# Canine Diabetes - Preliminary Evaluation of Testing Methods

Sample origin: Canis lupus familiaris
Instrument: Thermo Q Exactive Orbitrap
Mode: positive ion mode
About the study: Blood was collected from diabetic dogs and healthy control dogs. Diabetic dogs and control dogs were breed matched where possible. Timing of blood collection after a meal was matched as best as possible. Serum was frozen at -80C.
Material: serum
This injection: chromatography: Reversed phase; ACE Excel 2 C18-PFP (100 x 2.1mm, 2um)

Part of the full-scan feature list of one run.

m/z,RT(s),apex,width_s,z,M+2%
111.5217,995,5.3e6,2,-,-
111.5217,997,5.4e6,1,-,-
391.2829,997,1.6e6,6,1,-
786.5989,1000,5.1e6,132,-,-
111.5217,1001,5.3e6,4,-,-
111.5217,1004,5.3e6,5,-,-
111.5217,1007,5.2e6,1,-,-
787.6023,1010,2.4e6,129,-,-
338.3404,1010,2.9e6,5,1,3
186.9805,1011,2.3e6,140,-,-
146.9799,1012,2.6e6,31,-,-
144.9818,1013,5.6e6,41,-,-
184.9851,1013,6.1e6,140,-,-
131.5333,1014,2.7e7,65,-,-
132.5309,1014,1.1e7,31,-,-
111.5217,1014,5.3e6,10,-,-
105.0422,1015,2.9e6,22,1,-
133.0326,1017,1.4e6,24,-,-
132.0351,1017,2.9e6,31,-,-
133.5296,1018,1.5e6,28,-,-
247.1657,1018,1.5e6,100,-,-
101.0708,1019,8.6e6,25,-,-
226.0113,1019,2.1e6,27,-,-
113.0707,1021,3.8e7,3,-,-
140.0815,1021,1.3e7,3,-,-
122.0711,1021,1.9e6,6,-,-
96.0681,1021,1.8e6,4,1,-
109.0758,1021,1.5e6,3,-,-
95.0603,1022,2.2e6,6,1,8
114.0740,1022,2.0e6,3,1,-
98.0712,1022,1.8e6,4,1,-
192.1000,1022,1.8e6,4,1,-
125.0706,1023,1.1e7,5,1,1
153.0892,1023,7.4e6,4,1,-
197.1027,1023,2.2e6,5,1,-
126.0784,1023,1.8e6,5,-,-
96.0555,1023,1.5e6,6,-,-
151.0736,1023,1.4e6,4,-,-
124.0867,1023,3.8e7,4,1,-
99.0551,1023,2.4e7,4,1,1
163.0973,1023,2.6e6,7,-,-
138.0659,1023,1.8e6,8,-,-
121.0632,1024,2.6e6,7,-,-
126.0659,1024,4.9e6,9,1,-
84.0555,1024,4.9e6,7,-,-
81.0447,1025,2.5e7,9,-,-
174.0895,1025,1.6e7,7,1,-
123.0788,1026,3.4e7,10,-,-
98.0473,1026,3.6e6,8,-,-
109.0714,1026,2.4e6,9,-,-
82.0524,1027,3.7e6,10,-,-
124.0823,1027,2.3e6,10,-,-
133.0632,1027,9.2e6,9,-,-
108.0680,1028,3.4e7,9,-,-
179.0921,1028,2.0e7,9,1,-
167.0923,1028,1.1e7,8,1,-
202.1080,1028,5.4e6,8,1,1
176.1051,1028,2.2e7,9,1,-
107.0603,1028,1.6e7,10,-,-
112.0629,1028,8.2e6,10,1,-
92.0368,1028,2.6e6,6,1,-
147.0788,1030,2.5e6,8,1,-
94.0524,1031,1.9e7,6,1,-
79.0290,1031,2.0e6,7,1,3
135.0787,1031,6.7e7,6,1,-
161.0817,1031,4.7e7,6,1,-
149.0818,1031,4.2e7,8,1,-
120.0554,1031,1.1e7,8,1,5
134.0711,1031,2.1e6,6,-,-
132.0554,1031,1.5e6,5,-,-
